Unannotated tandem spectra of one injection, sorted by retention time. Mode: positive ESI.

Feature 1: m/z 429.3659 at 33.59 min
340.9878:100
341.9873:29
318.9339:14
411.3416:13
359.0552:10
311.2321:5
371.0831:5
412.3498:4
317.2098:2
383.4660:2

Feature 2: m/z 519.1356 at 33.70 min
281.0499:100
210.1851:72
475.3147:42
149.0440:42
415.0340:30
476.3152:29
299.0601:27
326.9633:26
147.0654:24
344.9757:22
128.9530:18
364.2790:17
341.0147:16
227.2100:16

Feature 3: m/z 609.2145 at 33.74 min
591.4778:100
592.4203:78
590.5510:38
355.1310:28
549.4169:26
524.2014:23
551.3433:21
393.2885:16
577.3195:13
527.2602:12
574.4229:11
545.6873:11
548.2513:11
581.5850:10

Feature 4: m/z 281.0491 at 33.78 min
263.2729:100
264.2178:59
245.1460:32
246.2171:17
165.0404:9
221.0641:8
235.1705:6
123.0754:6
179.1839:5
225.1338:5
184.2286:5
239.1723:5
209.1083:4
121.0199:4

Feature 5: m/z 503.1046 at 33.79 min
281.0500:100
149.0444:81
415.0352:49
299.0605:43
147.0652:41
326.9643:32
344.9746:27
348.3611:26
221.0836:26
341.0164:25
359.0274:13
239.0940:5
349.3636:5
167.0542:4

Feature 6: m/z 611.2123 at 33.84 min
356.0152:100
593.3873:72
355.1123:63
553.3082:47
551.4396:27
592.5594:24
526.1871:22
567.4859:16
548.5353:14
281.9867:13
594.3510:13
554.3098:12
525.3836:12
357.1134:11

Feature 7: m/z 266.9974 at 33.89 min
224.9780:100
223.9773:27
227.9246:23
237.9200:18
209.9137:4
169.0850:3
179.0343:3
95.0847:2
123.0799:2

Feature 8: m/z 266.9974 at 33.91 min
249.2135:100
169.0814:27
231.2810:20
123.0258:18
207.1331:14
211.1009:14
225.0978:14
137.1012:10
109.0574:9
221.1368:8
239.2229:7
179.1576:7
121.1440:6
195.1884:6

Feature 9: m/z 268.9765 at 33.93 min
251.1698:100
186.9823:34
233.1901:23
252.2165:12
209.2166:7
234.2948:6
213.2076:6
184.9996:6
109.0750:5
223.1211:5
123.0691:5
155.1393:5
227.1975:5
141.1220:4

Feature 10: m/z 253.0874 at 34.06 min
235.2463:100
210.9071:63
194.9902:54
192.9390:43
236.1609:15
207.2198:13
197.1335:13
196.2274:11
177.0764:10
217.1813:9
151.1490:8
138.1099:8
168.9966:7
181.1262:6

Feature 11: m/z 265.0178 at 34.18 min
247.2168:100
206.1603:16
95.0563:11
207.0754:9
229.1432:8
191.1373:8
135.1385:6
149.1236:5
123.0404:5
177.1634:5
111.1339:5
137.1085:5
205.1815:5
151.0727:5

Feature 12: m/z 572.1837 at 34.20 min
523.2599:100
373.2092:24
554.5085:23
522.6088:19
375.0921:18
562.9069:15
555.3489:13
553.6439:12
513.1038:9
487.0888:8
527.8499:8
374.1501:7
378.4661:5
563.8033:5

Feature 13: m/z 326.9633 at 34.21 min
326.9639:100
98.9837:6
164.9200:5
266.9874:4
308.3022:3
174.9913:3

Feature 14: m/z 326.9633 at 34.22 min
251.0287:100
309.3187:63
308.2411:50
267.0898:34
290.2849:21
174.9966:17
310.3268:11
253.0778:10
271.2409:9
249.3128:9
133.1248:9
177.1119:9
137.0933:9
239.2318:8

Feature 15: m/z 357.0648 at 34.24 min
357.0664:100
287.0060:38
268.9951:38
338.3408:26
212.2367:16
184.2053:16
267.9984:15
286.0089:14
285.0085:14
266.9982:12
339.3443:6
328.3560:4
128.9534:3
270.3149:3

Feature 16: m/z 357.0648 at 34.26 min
269.0018:100
338.4084:77
339.3925:55
287.0141:21
268.0656:18
267.0067:18
296.3634:12
271.1719:12
341.1877:11
283.3321:9
301.2493:8
213.2535:7
297.3010:4
273.1760:4

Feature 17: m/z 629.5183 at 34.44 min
517.4666:100
431.3910:24
543.5204:17
518.4492:14
475.4688:9
487.4614:8
461.3853:6
364.3077:3
476.5382:3
544.6023:2

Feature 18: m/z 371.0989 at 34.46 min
352.3578:100
355.0705:82
353.3291:80
259.1284:43
329.0417:41
241.1721:15
311.1062:15
129.0253:14
146.9343:12
335.3055:11
334.3557:9
195.0446:9
323.3866:7
110.9707:5

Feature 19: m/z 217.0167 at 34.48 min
157.0849:100
172.9894:70
154.9538:67
199.0581:57
175.0224:18
157.8871:14
175.9728:10
147.1661:6
189.2238:5
142.9440:5
161.1657:5
110.9741:4
156.0763:4
114.0564:3

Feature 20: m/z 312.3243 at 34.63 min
294.1882:100
295.2487:45
270.2108:26
226.9188:22
252.2251:20
277.3057:16
239.1973:13
266.2681:12
238.0641:11
149.1591:10
236.1654:10
269.2936:9
267.2681:8
121.1272:8

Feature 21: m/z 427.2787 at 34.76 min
427.2787:100
269.1478:24
409.3235:18
410.2629:8
367.0941:7
315.2118:7
287.1873:7
211.1783:5
185.0758:4
128.9701:4
385.2229:4
371.3454:4
353.4364:3
343.1608:2

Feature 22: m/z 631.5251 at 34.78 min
631.5262:100
519.4011:22
518.3990:17
432.3384:13
476.4007:12
433.3406:10
477.4043:6
545.4660:6
431.3349:5
544.4639:4
475.3971:4
454.9719:3
517.3940:3
364.2770:2

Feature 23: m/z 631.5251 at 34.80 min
519.4824:100
518.4631:67
432.3983:19
545.5369:16
433.4155:14
476.5119:12
544.6029:9
517.4817:9
477.4818:7
520.5516:6
431.4197:6
489.4734:5
475.5087:5
463.5139:4

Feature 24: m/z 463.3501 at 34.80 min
445.4036:100
128.9526:76
123.1154:53
241.2238:33
185.9868:30
205.1914:29

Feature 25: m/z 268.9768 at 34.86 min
251.1620:100
233.1586:41
186.9795:40
252.2112:18
209.2194:13
250.2874:12
123.0714:10
137.0809:9
227.1047:7
127.1158:7
223.2412:7
181.1248:6
149.1226:6
211.0917:6

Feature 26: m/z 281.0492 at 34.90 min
263.2231:100
264.2348:41
221.2376:19
246.3050:14
235.2437:5
262.1849:5
137.1258:4
165.1128:4
193.1473:4
151.1602:3
123.0325:3
265.1739:3
179.2148:3
111.0218:3

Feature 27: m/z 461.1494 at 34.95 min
443.4559:100
306.1479:32
392.3091:29
406.3357:24
444.3515:16
365.3271:13
401.4028:13
375.7563:11
141.0612:10
390.3388:10
403.3993:10
419.3782:9
405.4020:9
425.3837:9

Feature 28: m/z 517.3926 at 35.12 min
431.3598:100
487.4290:39
364.2974:20
461.3470:20
499.4528:9
362.2743:7
363.2588:7
390.3445:5
444.3885:3
430.4360:3
459.4457:3
388.3195:3
500.3778:2

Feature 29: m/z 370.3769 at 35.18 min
195.0353:100
352.3554:25
116.9674:11
329.0057:9
310.9952:8
268.9482:7
353.0433:5
95.0849:4
109.1006:3
97.1004:3
111.1161:3
323.3288:3
161.0302:3
118.9827:2

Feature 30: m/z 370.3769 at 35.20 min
355.1155:100
352.3527:76
329.0504:29
353.1165:18
195.0005:10
334.3250:8
323.3871:8
335.4076:7
311.1420:6
253.1302:3
124.1332:3
328.3175:3
294.9991:3
286.3500:2

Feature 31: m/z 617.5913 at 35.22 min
320.2353:100
505.5036:10
599.4714:7
600.5562:6

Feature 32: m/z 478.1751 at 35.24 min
371.0603:100
460.4203:40
459.4426:21
300.3587:17
461.3770:10
297.1067:7
320.1773:7
364.2885:5
418.3095:5
435.3299:5
417.4049:4
419.7206:4
365.3874:4
194.9418:4

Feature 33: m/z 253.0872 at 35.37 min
235.1847:100
210.9999:70
193.0204:46
195.0469:37
196.1139:29
59.0530:16
207.2168:11
236.2315:11
151.1066:10
177.0667:8
138.1203:8
115.0201:5
97.1281:5
169.1429:5

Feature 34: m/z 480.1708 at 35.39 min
462.4239:100
461.4419:81
463.4312:45
301.3224:42
373.1301:38
420.4101:24
419.4157:20
435.5247:14
421.3028:14
423.2794:13
422.2527:12
372.2642:11
395.0114:11
443.6645:11

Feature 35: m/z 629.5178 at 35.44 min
629.5202:100
517.3959:40
431.3356:21
543.4602:8
475.3976:7
487.3974:3
461.3334:3
614.4973:2
363.2732:2
557.4760:1
500.4048:1
556.4673:1

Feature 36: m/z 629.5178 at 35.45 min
517.4658:100
431.4211:22
543.5311:15
487.4840:8
475.4921:5
461.4280:5
364.3213:4

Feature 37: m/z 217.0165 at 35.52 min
157.0401:100
173.0462:50
199.1269:45
155.0019:40
175.1066:9
176.0876:9
114.0979:7
115.1083:5
161.1348:5
156.0934:4
129.1172:3
111.1391:3
133.0913:3
158.9962:3

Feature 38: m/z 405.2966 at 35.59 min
247.0590:100
275.0667:76
261.0513:75
387.4188:65
289.1427:61
148.9276:56
141.0336:54
127.0491:43
99.1009:42
85.0359:39
113.1095:38
70.9472:16
388.4045:16
279.2405:15

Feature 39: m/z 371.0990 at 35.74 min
353.3596:100
195.0355:70
196.0389:64
286.0087:58
267.9985:55
356.0683:47
116.9676:28
266.9980:27
285.0090:26
283.2619:21
128.9534:15
354.3643:13
118.9834:7
117.9713:7

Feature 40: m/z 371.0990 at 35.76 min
356.0552:100
353.3582:21
354.3797:10
355.2915:8
330.1284:3
283.3299:2

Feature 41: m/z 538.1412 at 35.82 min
520.9120:100
397.3966:54
519.4460:9
505.2158:7
281.0865:6
299.1156:5
480.4355:5
521.5704:5
453.1100:4
478.3396:4
479.0627:4
283.0823:3
419.9225:3
494.3242:3

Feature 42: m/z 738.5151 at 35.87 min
184.0727:100
185.0763:25
738.5161:13
186.0771:11

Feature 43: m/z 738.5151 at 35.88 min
183.9507:100
184.9651:31
185.9915:14
720.7173:5
680.7139:5
654.1006:3
694.4620:3
653.2100:3
679.5657:2
721.7136:2
703.3935:2
715.0023:2
695.3510:2

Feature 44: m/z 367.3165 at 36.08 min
349.3479:100
309.1743:21
149.1110:15
191.1918:14
109.0970:11
123.1027:10
151.0573:9
137.1467:9
125.1209:9
307.2601:8
291.3310:8
311.2329:8
350.3048:8
97.1106:7

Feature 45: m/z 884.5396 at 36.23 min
797.5893:100
825.5272:34
798.6328:22
866.5109:22
850.6550:19
780.6425:18
800.2717:15
867.5235:14
840.1824:14
799.5682:12
624.6597:12
739.3628:12
841.0065:11
602.3344:10

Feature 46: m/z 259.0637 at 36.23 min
259.0646:100
217.0170:18
156.9602:13
114.9134:11
146.8666:6
115.0259:5
237.9507:5
125.8897:5
134.1646:5

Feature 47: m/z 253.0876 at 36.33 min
235.1631:100
211.0173:74
195.0731:66
193.0309:52
196.2076:22
123.1094:16
207.2243:14
236.1920:13
217.2190:11
178.1839:11
169.0539:10
138.1079:9
111.0917:9
177.0338:8

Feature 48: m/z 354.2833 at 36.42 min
103.0129:100
175.0657:58
337.3354:44
336.2180:34
267.0056:26
310.3586:6
284.9607:6
199.9996:5
318.3238:4
294.2860:4
295.1736:3
111.1385:3
296.1723:3
129.0044:2

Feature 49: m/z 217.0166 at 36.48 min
157.0187:100
173.0871:53
199.0953:47
154.9922:42
115.0411:13
175.9873:12
157.9604:11
129.0776:9
147.0240:4
200.1819:4
159.1652:4
116.9744:3
182.1872:3
110.9667:3

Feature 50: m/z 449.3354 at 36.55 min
123.1160:100
128.9527:80
140.1436:79
431.3905:64
95.0844:42
375.1935:36
271.1560:33
185.0998:29
357.1998:29

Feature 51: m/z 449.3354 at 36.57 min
431.4397:100
389.4188:27
432.4742:22
391.2256:17
365.0036:8
405.3365:7
349.3954:7
123.1397:7
413.4299:7
181.2111:6
375.3986:6
433.2466:6
407.4976:5
348.3843:5

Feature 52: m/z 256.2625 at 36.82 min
239.1949:100
238.1900:60
196.1479:44
220.2477:21
198.0946:17
197.1197:15
138.9939:11
195.1340:10
213.1135:10
222.2097:9
210.2160:9
96.1163:8
169.0338:8
186.1229:7

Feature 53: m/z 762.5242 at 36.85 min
184.0060:100
577.5721:46
744.6293:8
184.9346:7
621.4948:5
563.6932:3
480.4161:2
186.0067:2

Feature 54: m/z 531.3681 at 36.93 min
513.3059:100
475.3102:22
471.3658:20
488.4249:18
473.5045:15
514.3312:13
495.4382:10
472.8977:10
496.4249:8
487.3882:7
457.3789:7
177.0270:6
461.3798:6
447.2001:6

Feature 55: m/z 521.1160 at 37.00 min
281.0492:100
223.0616:70
299.0609:52
225.0412:47
128.9526:43
346.9754:34
417.0312:33
286.0326:27
166.8894:25
273.8743:25
152.8953:23
134.9524:21
513.7195:21
209.8704:21

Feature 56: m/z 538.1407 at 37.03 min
397.3660:100
478.8637:32
419.8511:29
304.9030:10
322.9137:7
283.0501:7
366.3724:7
417.0323:6
360.8374:5
128.9538:5
435.8431:5
104.1065:5
479.8636:4
301.0600:4

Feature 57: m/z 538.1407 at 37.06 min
520.4838:100
397.3924:26
521.2361:22
477.3976:4
519.5486:4
505.1828:2
478.9243:2

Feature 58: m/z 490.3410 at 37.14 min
401.9467:100
472.4035:54
402.9797:40
473.3354:38
401.0664:28
481.3940:13
430.4304:13
405.1651:11
482.0039:10
455.3606:9
445.7436:8
429.2030:8
474.7370:7
453.1490:7

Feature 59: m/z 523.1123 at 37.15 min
467.1976:100
128.9531:66
281.0480:58
223.0641:51
184.0727:40
129.1427:38
231.7871:37
233.9456:34
186.9482:34
227.9264:32
378.7491:31
152.0198:29
96.8779:29

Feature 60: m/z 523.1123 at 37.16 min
505.3186:100
282.9841:86
299.0739:57
281.0322:55
222.9649:48
225.0406:43
504.5699:37
281.9994:32
300.9880:24
297.0323:23
224.0974:23
300.0821:21
463.3887:19
491.2058:14

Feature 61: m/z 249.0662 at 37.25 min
231.1196:100
176.1545:44
160.9664:41
192.9127:26
189.0691:23
151.0059:17
191.0182:13
232.1973:13
165.0759:13
109.0463:12
175.0698:12
207.0576:12
137.0045:11
203.1838:10

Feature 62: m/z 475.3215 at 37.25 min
363.1975:100
362.1946:62
419.2600:50
418.2563:14
475.3217:11
361.1914:9
307.1348:7
306.1316:6
305.1288:2

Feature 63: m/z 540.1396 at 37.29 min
522.3941:100
523.2553:71
521.4773:23
399.3807:23
454.9733:13
480.3438:8
504.3607:7
495.7932:7
482.2740:7
531.3325:6
327.2775:5
398.3874:5
228.1381:5
505.4060:4

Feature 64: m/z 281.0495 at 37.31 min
263.1848:100
264.1923:59
245.2050:37
246.1794:22
235.0793:7
123.0404:6
165.1428:6
137.0479:6
217.1378:6
239.1627:6
221.2567:6
109.0843:6
156.1407:5
253.1517:4

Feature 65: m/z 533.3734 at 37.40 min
473.4226:100
515.4453:86
516.4943:41
524.8010:27
474.3954:17
451.1872:17
459.4007:16
489.2975:11
472.2879:11
433.4068:11
475.4198:11
525.4578:9
497.7107:9
477.2337:9

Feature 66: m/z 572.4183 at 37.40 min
100.1114:100
417.2532:23
361.1913:17
473.3159:12

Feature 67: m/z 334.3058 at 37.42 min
334.3088:100
128.9529:13
207.2337:5
121.8600:5
316.8459:5
93.0969:5
175.8613:4

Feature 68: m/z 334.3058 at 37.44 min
316.3025:100
274.2015:22
276.1376:21
203.2030:15
250.1459:12
290.3260:10
152.0921:9
225.2481:8
197.0962:8
138.0786:8
151.0753:7
194.2412:6
317.3187:6
247.2477:6

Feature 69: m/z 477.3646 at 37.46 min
459.4460:100
460.4013:45
421.4462:37
419.4055:18
417.2014:16
420.3797:15
441.5225:14
431.7525:10
433.2841:8
393.2488:7
434.2735:7
469.0137:6
403.3172:6
383.4071:6

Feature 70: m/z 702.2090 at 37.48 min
355.0683:100
341.0163:43
281.0498:33
223.0629:31
359.0271:17
266.9979:16
285.0082:15
299.0596:14
429.0864:11
371.0981:9
149.0442:7
225.0423:7
147.0642:3
414.6664:3

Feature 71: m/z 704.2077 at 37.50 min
447.1357:100
669.2516:97
431.0952:61
373.0829:45
445.1314:42
668.6303:40
446.1766:38
371.0726:33
429.1065:32
357.0631:24
372.0753:23
430.1217:22
222.9861:17
355.0611:16

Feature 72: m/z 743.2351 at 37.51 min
725.6932:100
683.7672:99
724.6089:85
184.1156:69
658.3356:48
684.6951:43
699.1878:39
602.5955:37
682.9553:31
681.9919:20
685.4025:20
497.3911:18
486.3668:16
726.5935:16

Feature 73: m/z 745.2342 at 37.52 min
183.9491:100
685.5917:94
727.6861:85
686.6166:44
684.5161:36
184.9819:22
726.7578:20
683.1814:18
660.0282:15
701.1757:14
561.5543:14
728.6358:13
718.9276:13
311.2953:13

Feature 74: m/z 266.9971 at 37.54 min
224.9782:100
223.9777:29
169.0852:6
227.9252:4
237.9205:3
123.0805:3
250.9666:3

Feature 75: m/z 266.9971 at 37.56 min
249.1258:100
248.1249:38
231.2499:26
221.1414:24
211.1165:23
207.0182:23
168.9704:23
203.0881:15
225.1814:14
109.0185:12
250.2030:12
123.0129:11
179.1375:10
239.2632:9

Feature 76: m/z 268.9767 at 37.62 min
251.1818:100
187.0193:21
209.1120:7
252.3000:6
223.1792:5
155.1641:4
211.1891:4
212.2340:4
123.1399:4
191.1884:3
165.1698:3
151.1372:3
205.2308:3
227.1722:3

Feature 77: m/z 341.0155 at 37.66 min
324.9754:100
323.3301:64
305.3297:37
322.3224:5
306.3535:4
325.9902:4
303.3159:3
270.2269:3
326.9514:3
112.1517:2
97.0700:2
227.2210:2
73.0673:2

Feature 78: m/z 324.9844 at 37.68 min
307.3390:100
265.1461:22
306.2090:18
283.2216:15
289.2544:13
267.1627:11
279.2035:11
123.0433:10
264.0989:10
308.3720:9
282.2099:9
97.0814:9
268.2506:8
266.2217:6

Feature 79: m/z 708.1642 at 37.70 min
707.2637:100
708.1830:82

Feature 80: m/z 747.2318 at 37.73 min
183.9936:100
729.7771:16
731.1027:16
728.7366:10
687.3875:10
185.1070:9
463.3348:9
689.5035:7
606.6970:6
649.7300:6
703.5834:6
684.9227:4
597.5536:4
642.1622:4

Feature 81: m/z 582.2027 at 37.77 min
519.1151:100
564.4503:14
371.0882:12
521.3381:11
522.4831:4
565.4391:4
503.1119:4
497.1190:3
563.5825:3
309.2369:2

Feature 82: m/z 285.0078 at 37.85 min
268.8796:100
267.2359:43
249.2910:15
266.2119:10
225.1447:5
214.2579:4
227.0497:4
239.2922:4
211.1186:3
250.3069:3
165.0949:3
135.0956:3
203.0389:3
212.1041:3

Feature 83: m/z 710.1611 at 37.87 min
692.7156:100
184.0734:97

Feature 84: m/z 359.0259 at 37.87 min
268.9953:100
270.9918:89
289.0020:89
287.0060:82
269.9946:69
288.0034:62
272.0181:18
135.0787:16
130.1551:16
100.8977:16
144.9404:15
344.1014:15
251.9203:13

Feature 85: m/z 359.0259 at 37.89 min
271.0271:100
341.2054:73
268.9408:58
270.0467:40
343.1715:24
288.9967:23
342.1521:22
299.1536:21
205.0740:18
286.7802:18
149.1032:15
257.2258:13
165.0414:12
197.0815:12

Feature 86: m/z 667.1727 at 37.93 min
649.3749:100
582.1530:67
648.6404:57
607.7296:53
650.3883:42
609.3865:36
525.7637:32
542.6069:28
593.3770:25
632.4636:24
625.7925:21
607.0321:20
623.1418:19
523.3033:18

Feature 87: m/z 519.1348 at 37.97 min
503.1779:100
281.0635:71
501.4222:26
299.0576:11
502.4764:8
461.4557:4
415.2433:3
459.4014:3
434.1085:2
445.3054:2
483.4372:2

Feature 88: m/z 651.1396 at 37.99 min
183.9634:100
632.6304:30
633.4680:28
355.0853:23
184.9807:19
488.8915:16
563.0765:14
566.2423:14
221.0046:13
591.0540:9
607.3011:8
429.1462:8
595.5004:8
634.3897:8

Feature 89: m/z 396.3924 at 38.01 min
378.3975:100
379.3911:52
350.4084:20
311.1834:19
284.3432:18
364.3286:17
336.3711:16
338.3217:14
130.0756:13
123.0843:13
352.1394:10
312.2624:10
323.2218:8
351.2780:8

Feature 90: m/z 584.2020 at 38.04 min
521.1400:100
566.5794:21
567.4380:19
373.1502:11
499.0429:9
520.2650:9
565.6340:8
445.4130:5
371.4090:5
472.3528:4
526.9874:4
435.0448:4
524.3688:4
372.4575:3

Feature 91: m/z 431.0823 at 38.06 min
343.0447:100
341.0555:17
342.0777:16
361.0229:11
375.2037:3
320.9594:2
360.0941:2
358.9797:2

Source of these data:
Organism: Homo sapiens
MS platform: LTQ Orbitrap Velos
Method: lipidomics, positive mode
Time: 0 hours
Material: Calu-3 2B4 cells
Treatment: MERS-CoV expressing RFP infection
Title: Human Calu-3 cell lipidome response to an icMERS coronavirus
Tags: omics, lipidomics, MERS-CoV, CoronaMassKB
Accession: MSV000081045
